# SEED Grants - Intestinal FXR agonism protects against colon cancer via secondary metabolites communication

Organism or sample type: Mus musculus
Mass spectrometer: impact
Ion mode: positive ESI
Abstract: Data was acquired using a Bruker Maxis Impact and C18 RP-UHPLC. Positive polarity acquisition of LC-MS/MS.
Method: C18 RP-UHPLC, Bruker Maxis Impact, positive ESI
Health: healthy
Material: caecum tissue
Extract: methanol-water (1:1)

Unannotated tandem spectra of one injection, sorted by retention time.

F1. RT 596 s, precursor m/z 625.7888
**TALL, above 40% of base peak** 623.033
**MEDIUM, 10-40%** 624.033	622.032	505.338	389.250	447.294	563.376
**SHORT, below 10%** 541.012	621.420	313.201	622.430	477.993	539.996	496.337	478.993	380.245	117.091	467.303

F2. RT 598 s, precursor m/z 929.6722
**TALL, above 40% of base peak** 737.500	621.418	175.133	505.339	679.461	563.376	117.092	853.590	389.257
**MEDIUM, 10-40%** 447.297	795.542	291.214	99.083	680.465	233.175	115.077	313.200	87.046

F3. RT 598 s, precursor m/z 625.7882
**TALL, above 40% of base peak** 623.033
**MEDIUM, 10-40%** 622.030	624.036	563.380	447.295	505.336	621.418	389.255
**SHORT, below 10%** 380.247	540.006	541.006	438.299	409.276	415.972	175.132	622.419	558.018	448.282

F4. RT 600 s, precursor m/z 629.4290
**TALL, above 40% of base peak** 629.425	447.293	505.337	563.376
**MEDIUM, 10-40%** 621.416	390.254	409.265	564.380	389.255	622.425	496.331	506.344	438.281	371.239	429.278	554.373	612.916	583.888

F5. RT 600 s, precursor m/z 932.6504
**TALL, above 40% of base peak** 932.650
**MEDIUM, 10-40%** 447.295	621.424	505.340	389.258	795.547	738.508	679.467	853.579	929.669	737.510	117.093	233.172	331.208	911.627	680.458	387.235
**SHORT, below 10%** 930.162

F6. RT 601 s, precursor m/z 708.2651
**TALL, above 40% of base peak** 667.238	669.238	668.244
**MEDIUM, 10-40%** 651.211
**SHORT, below 10%** 668.743	670.238	671.226	667.735	685.248	433.120	335.065	708.263	653.204	334.074	652.209	687.245

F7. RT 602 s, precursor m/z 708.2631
**TALL, above 40% of base peak** 667.238	669.232
**MEDIUM, 10-40%** 668.244	651.210	670.235
**SHORT, below 10%** 685.251	671.220	653.208	652.205	611.177	333.074	667.735	687.241	668.738	708.270	435.121

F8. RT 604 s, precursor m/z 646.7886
**TALL, above 40% of base peak** 505.330	621.417	563.379	447.290	578.510	438.289	389.252
**MEDIUM, 10-40%** 467.809	175.131	409.259	561.359	487.324	506.337	331.210	99.085	313.198	603.407	215.140

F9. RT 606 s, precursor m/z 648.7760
**TALL, above 40% of base peak** 648.777	447.290
**MEDIUM, 10-40%** 563.375	621.419	467.312	505.336	389.252	438.289	117.090	331.213	622.424	496.329	409.266	409.765	564.377
**SHORT, below 10%** 313.199	448.301	438.791

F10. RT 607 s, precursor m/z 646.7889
**TALL, above 40% of base peak** 505.334	389.253	563.376	447.292	621.421	506.344
**MEDIUM, 10-40%** 409.266	371.237	438.288	331.210	380.248	429.280	448.295	525.846	545.869	503.319	380.751	233.175

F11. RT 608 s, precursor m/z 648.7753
**TALL, above 40% of base peak** 648.775
**MEDIUM, 10-40%** 447.295	505.337	563.377	621.415	622.420	389.250	467.307	438.287	525.350	331.206	496.827
**SHORT, below 10%** 351.224	506.340	380.745	467.803	496.338	554.374

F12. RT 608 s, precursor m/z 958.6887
**TALL, above 40% of base peak** 679.462	621.422	175.134	505.334	447.293	233.176	117.090	737.502	389.254	795.546	911.626
**MEDIUM, 10-40%** 796.543	677.459	331.212	186.120	563.388	958.681	309.231

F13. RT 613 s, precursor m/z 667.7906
**TALL, above 40% of base peak** 667.790
**MEDIUM, 10-40%** 621.420	525.346	409.271	447.290	545.361	467.310	563.374	380.244	505.332	496.330	448.292	496.835
**SHORT, below 10%** 313.201	117.089	622.017	503.319	554.879

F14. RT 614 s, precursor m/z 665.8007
**TALL, above 40% of base peak** 505.336	563.374	447.296	621.424	389.251	371.238	331.211
**MEDIUM, 10-40%** 438.289	409.265	175.132	467.307	506.336	622.034	313.201	467.809	564.378	445.276	525.339

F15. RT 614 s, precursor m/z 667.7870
**TALL, above 40% of base peak** 667.787
**MEDIUM, 10-40%** 447.292	505.332	389.250	563.376	621.418	117.090	438.287	496.334
**SHORT, below 10%** 313.198	467.314	561.355	564.377	622.023	506.329	380.754	545.372	526.353

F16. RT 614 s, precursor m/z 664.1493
**TALL, above 40% of base peak** 389.251	447.300	467.309	621.428	563.380	505.341
**MEDIUM, 10-40%** 380.240	619.408	438.288	233.172	197.119	525.353	564.380	622.424	467.812	445.281	448.300	175.133

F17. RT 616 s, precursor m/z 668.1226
**TALL, above 40% of base peak** 668.123
**MEDIUM, 10-40%** 389.248	505.337	447.294	563.383	621.424	380.244	467.307	438.293	409.264	496.326	448.297	622.422
**SHORT, below 10%** 525.847	564.365	583.388	506.332	409.767

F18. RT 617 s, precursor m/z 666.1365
**TALL, above 40% of base peak** 447.291	389.251	621.422	563.379	505.339	467.306	331.206
**MEDIUM, 10-40%** 233.175	438.290	409.270	448.296	371.242	380.246	496.331	467.807	313.201	175.133	554.365

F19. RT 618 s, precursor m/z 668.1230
**TALL, above 40% of base peak** 668.123
**MEDIUM, 10-40%** 389.249	621.420	447.296	505.331	496.325	563.379	438.289	380.247	496.832	371.240	313.196	506.334	467.805	255.157	175.131
**SHORT, below 10%** 331.210	438.786

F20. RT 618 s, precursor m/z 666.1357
**TALL, above 40% of base peak** 447.294	621.420	389.252	563.377	505.338	467.310
**MEDIUM, 10-40%** 175.133	409.265	438.291	331.212	313.201	506.333	564.382	380.249	496.335	351.223	622.425	390.257

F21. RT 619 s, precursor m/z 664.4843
**TALL, above 40% of base peak** 621.418	563.382	505.338	447.293	389.249
**MEDIUM, 10-40%** 467.306	175.135	448.303	409.267	371.242	496.830	313.191	380.246	233.173	438.286	564.371	157.122	506.348

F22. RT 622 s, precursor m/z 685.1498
**TALL, above 40% of base peak** 447.296	389.251	563.381	679.455	505.334	621.418	496.327	467.317
**MEDIUM, 10-40%** 564.378	313.190	216.926	583.383	409.267	554.874	190.908	117.090	554.371	409.773

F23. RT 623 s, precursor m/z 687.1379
**TALL, above 40% of base peak** 687.136
**MEDIUM, 10-40%** 679.458	175.139	563.376
**SHORT, below 10%** 621.423	447.291	313.192	505.333	409.261	680.453	641.425	389.250	448.300	667.479	496.327	115.073	331.211	667.449

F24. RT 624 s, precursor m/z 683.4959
**TALL, above 40% of base peak** 447.295	679.459	505.332	621.417
**MEDIUM, 10-40%** 389.246	680.459	563.377	175.130	115.076	438.282	409.268	467.307	331.205	525.346	380.246	622.428	564.379	314.198

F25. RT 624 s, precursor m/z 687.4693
**TALL, above 40% of base peak** 687.471
**MEDIUM, 10-40%** 505.339	447.298	621.420	380.248	389.254	563.380	680.469	409.263	525.347	438.285	467.307	583.391	496.834	351.226	525.844	496.334	331.205

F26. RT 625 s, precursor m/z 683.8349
**TALL, above 40% of base peak** 563.380	447.294	621.418	679.462	505.332	389.256	496.328
**MEDIUM, 10-40%** 233.171	117.091	331.208	564.373	175.134	438.287	380.250	448.288	467.307	313.197	525.862

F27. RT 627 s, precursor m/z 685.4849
**TALL, above 40% of base peak** 447.292	679.460	505.337	389.253	563.377	621.423	409.268	438.291	622.425	380.247	233.173	680.462
**MEDIUM, 10-40%** 313.199	448.294	487.326	467.809	117.092	496.329

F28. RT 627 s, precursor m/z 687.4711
**TALL, above 40% of base peak** 687.470
**MEDIUM, 10-40%** 447.294	563.381	389.252	467.310	679.457	621.417	496.328	438.290	409.267	505.341
**SHORT, below 10%** 117.092	496.829	583.895	331.206	380.243	468.309	458.303

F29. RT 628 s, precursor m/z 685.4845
**TALL, above 40% of base peak** 447.292	505.337	621.420	389.255	563.373	679.463	175.135	438.288
**MEDIUM, 10-40%** 117.091	331.213	380.245	409.270	564.386	371.241	496.330	622.426	313.201	680.470

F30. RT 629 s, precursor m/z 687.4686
**TALL, above 40% of base peak** 687.470
**MEDIUM, 10-40%** 447.294	389.253	563.375	621.424	505.339	438.290	679.463	409.270	496.327	467.309	117.090	525.347
**SHORT, below 10%** 380.246	622.426	409.766	429.281	554.871

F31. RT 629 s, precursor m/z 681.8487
**TALL, above 40% of base peak** 505.336	679.466	175.133	447.288	621.418	389.252	563.376
**MEDIUM, 10-40%** 233.177	380.239	409.266	467.310	438.292	622.424	496.335	525.354	564.382	503.321	331.208

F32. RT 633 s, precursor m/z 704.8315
**TALL, above 40% of base peak** 447.292	505.330	563.383	621.426	680.474	679.460	438.292
**MEDIUM, 10-40%** 389.252	506.347	117.090	313.203	115.078	445.279	551.323	233.178	525.351	409.263	186.123

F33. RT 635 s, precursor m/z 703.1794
**TALL, above 40% of base peak** 505.333	679.462	447.296	621.425	467.310	117.092	389.245	563.379	438.286	115.076	448.288	622.425
**MEDIUM, 10-40%** 409.270	233.176	564.381	554.378	496.329	175.133

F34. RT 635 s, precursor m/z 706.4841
**TALL, above 40% of base peak** 706.485
**MEDIUM, 10-40%** 679.467	563.377	389.248	447.292	621.417	467.310	496.328
**SHORT, below 10%** 448.296	505.330	525.351	380.250	564.385	503.320	496.834	409.264	680.464	438.285

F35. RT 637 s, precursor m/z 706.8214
**TALL, above 40% of base peak** 706.816	447.293
**MEDIUM, 10-40%** 331.211	389.252	505.337	467.309	679.462	496.328	438.289	680.460	563.385	621.425	313.200	380.245	467.815	175.132	554.379	409.263

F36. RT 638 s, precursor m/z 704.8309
**TALL, above 40% of base peak** 447.292	563.378	621.413	505.333	679.460	389.249	525.354	233.175
**MEDIUM, 10-40%** 175.135	680.468	438.288	409.270	380.246	496.334	564.381	117.095	622.416	467.815

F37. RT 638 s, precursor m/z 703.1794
**TALL, above 40% of base peak** 621.414	447.297	679.459	563.380	175.132	389.250	505.334	117.091	438.288	409.267	467.307	496.327	331.210	233.175
**MEDIUM, 10-40%** 448.307	506.344	525.350	680.466

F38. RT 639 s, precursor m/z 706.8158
**TALL, above 40% of base peak** 706.817
**MEDIUM, 10-40%** 563.377	438.291	505.338	679.460	389.251	447.296	409.271	621.420	496.829	622.418	496.329	448.301	467.310	380.247	525.349	331.210
**SHORT, below 10%** 583.388

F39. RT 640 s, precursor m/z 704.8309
**TALL, above 40% of base peak** 447.293	505.339	563.380	389.252	438.285	679.467	621.423	175.133
**MEDIUM, 10-40%** 233.177	331.210	409.268	380.243	467.306	496.327	525.852	390.259	554.375	622.418

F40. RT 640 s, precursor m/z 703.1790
**TALL, above 40% of base peak** 447.292	621.417	505.338	679.463	389.252	563.375	409.269	175.133	467.311
**MEDIUM, 10-40%** 438.290	233.175	380.246	390.257	496.326	622.424	525.846	525.343	467.813

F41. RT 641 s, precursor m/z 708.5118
**TALL, above 40% of base peak** 706.149	706.483	706.819
**MEDIUM, 10-40%** 551.329	495.266	607.395	663.456	552.334	664.458	608.394
**SHORT, below 10%** 496.271	563.376	439.204	553.335	447.298	679.454	665.467	448.294

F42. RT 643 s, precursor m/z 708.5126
**TALL, above 40% of base peak** 551.331	495.267	607.393	706.484	663.457
**MEDIUM, 10-40%** 706.147	552.332	706.816	608.394	664.456	496.267	439.205
**SHORT, below 10%** 553.337	440.210	497.270	622.420	389.246	563.379

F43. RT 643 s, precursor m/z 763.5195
**TALL, above 40% of base peak** 101.072
**MEDIUM, 10-40%** 707.152	706.494	706.818	389.248	707.825	706.127	542.022	714.462
**SHORT, below 10%** 387.922	709.485	477.844	102.078	532.018	177.147	175.131	386.883	395.259

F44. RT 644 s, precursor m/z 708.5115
**TALL, above 40% of base peak** 706.482	551.330	607.391	495.267	706.147	663.456	706.819
**MEDIUM, 10-40%** 608.398	552.332	496.272	664.465	439.201
**SHORT, below 10%** 609.391	563.378	497.272	670.958	389.258	665.459

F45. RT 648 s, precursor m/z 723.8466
**TALL, above 40% of base peak** 505.335	447.290	563.374	389.254	679.456	621.425	438.287	409.269	117.091	467.312	331.211	175.133
**MEDIUM, 10-40%** 380.247	680.468	554.370	622.432	233.181	371.238

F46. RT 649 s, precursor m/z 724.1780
**TALL, above 40% of base peak** 447.294	563.380	389.253	621.421	679.464	505.332	175.135	233.175	409.267	117.091	496.327	331.208
**MEDIUM, 10-40%** 438.293	448.295	622.424	680.462	467.309	564.382

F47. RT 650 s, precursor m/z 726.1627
**TALL, above 40% of base peak** 726.164
**MEDIUM, 10-40%** 679.464	467.310	505.333	438.286	409.270	447.295	621.419	563.374	622.421	389.251	117.090	380.246
**SHORT, below 10%** 554.376	525.865	583.386	496.328	371.243

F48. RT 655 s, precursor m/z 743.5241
**TALL, above 40% of base peak** 737.505	621.415	117.091	505.337	729.010	447.299	679.464	467.307	583.890	728.506	186.123	233.180
**MEDIUM, 10-40%** 389.250	563.377	570.715	554.873	175.138	524.347

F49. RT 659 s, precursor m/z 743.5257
**TALL, above 40% of base peak** 447.295	563.380	737.499	496.330	505.336	554.371	175.133	389.251	291.217	679.460	525.352	233.175	438.291	554.865	621.420
**MEDIUM, 10-40%** 467.309	680.472	506.336

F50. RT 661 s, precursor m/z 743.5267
**TALL, above 40% of base peak** 679.464	389.250	737.501	563.378	447.293	175.133	505.336	621.418	233.174	438.286	117.091
**MEDIUM, 10-40%** 467.306	525.361	622.425	680.464	496.334	409.272	612.413

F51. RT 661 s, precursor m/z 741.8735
**TALL, above 40% of base peak** 447.290	621.413	175.133	505.336	233.175	467.307	563.382	117.091	679.458	737.505	389.253	438.287
**MEDIUM, 10-40%** 313.197	186.122	157.125	525.353	554.373	622.416

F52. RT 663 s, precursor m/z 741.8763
**TALL, above 40% of base peak** 737.504	621.423	505.339	679.465	233.173	447.292	175.133	389.253	563.385	117.093
**MEDIUM, 10-40%** 409.264	380.249	583.400	371.238	467.305	331.213	409.768	496.830

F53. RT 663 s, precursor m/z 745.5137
**TALL, above 40% of base peak** 745.511
**MEDIUM, 10-40%** 679.460	621.420	505.337	563.375	737.502	496.339	467.312	554.373	409.269	447.294	438.292	233.175	175.134	738.508	583.399	612.417	622.432

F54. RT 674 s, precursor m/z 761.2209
**TALL, above 40% of base peak** 621.421	525.351	233.174	563.369	505.338	447.295	117.090	389.255	175.134	679.464	737.500	331.211
**MEDIUM, 10-40%** 496.333	186.122	622.425	438.289	380.242	157.123

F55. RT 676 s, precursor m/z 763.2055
**TALL, above 40% of base peak** 447.295	175.134	505.331	737.511	679.463	621.413	117.091	389.251	233.173	438.288	563.369	467.309
**MEDIUM, 10-40%** 680.471	467.807	564.382	554.872	525.351	380.248

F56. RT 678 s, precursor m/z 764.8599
**TALL, above 40% of base peak** 764.857
**MEDIUM, 10-40%** 554.371	409.267	505.330	641.431	467.308	447.293	737.506	389.251	563.375	679.459	621.422	313.200	496.338	351.219	641.943	115.076	661.442

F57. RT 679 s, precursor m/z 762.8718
**TALL, above 40% of base peak** 447.293	679.456	505.336	389.251	233.176	737.501	612.417	175.131	738.511	621.415
**MEDIUM, 10-40%** 115.074	331.207	525.850	371.239	563.377	554.375	157.122	409.262

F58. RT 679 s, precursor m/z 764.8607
**TALL, above 40% of base peak** 764.857	496.337
**MEDIUM, 10-40%** 505.331	679.450	525.346	737.496	563.374	621.417	409.762	467.810	447.306	680.456	389.249	612.415	380.245	467.309	409.263	438.290

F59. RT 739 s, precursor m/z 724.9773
**TALL, above 40% of base peak** 701.960	703.957
**MEDIUM, 10-40%** 683.956	702.964	711.958	582.015
**SHORT, below 10%** 681.950	602.028	685.942	724.980	713.952	704.962	663.947	712.983

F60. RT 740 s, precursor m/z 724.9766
**TALL, above 40% of base peak** 701.962
**MEDIUM, 10-40%** 703.962	683.952	711.957	681.960	582.017
**SHORT, below 10%** 702.965	685.954	602.029	713.954	712.953	637.952	129.105

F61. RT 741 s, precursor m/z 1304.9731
**TALL, above 40% of base peak** 701.965	703.960
**MEDIUM, 10-40%** 1304.968	683.952	711.959
**SHORT, below 10%** 702.962	685.948	704.968	713.952	681.960

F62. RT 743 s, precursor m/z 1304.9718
**TALL, above 40% of base peak** 701.961
**MEDIUM, 10-40%** 703.960	1304.966	683.952	702.970
**SHORT, below 10%** 685.955	711.956	704.959	713.951
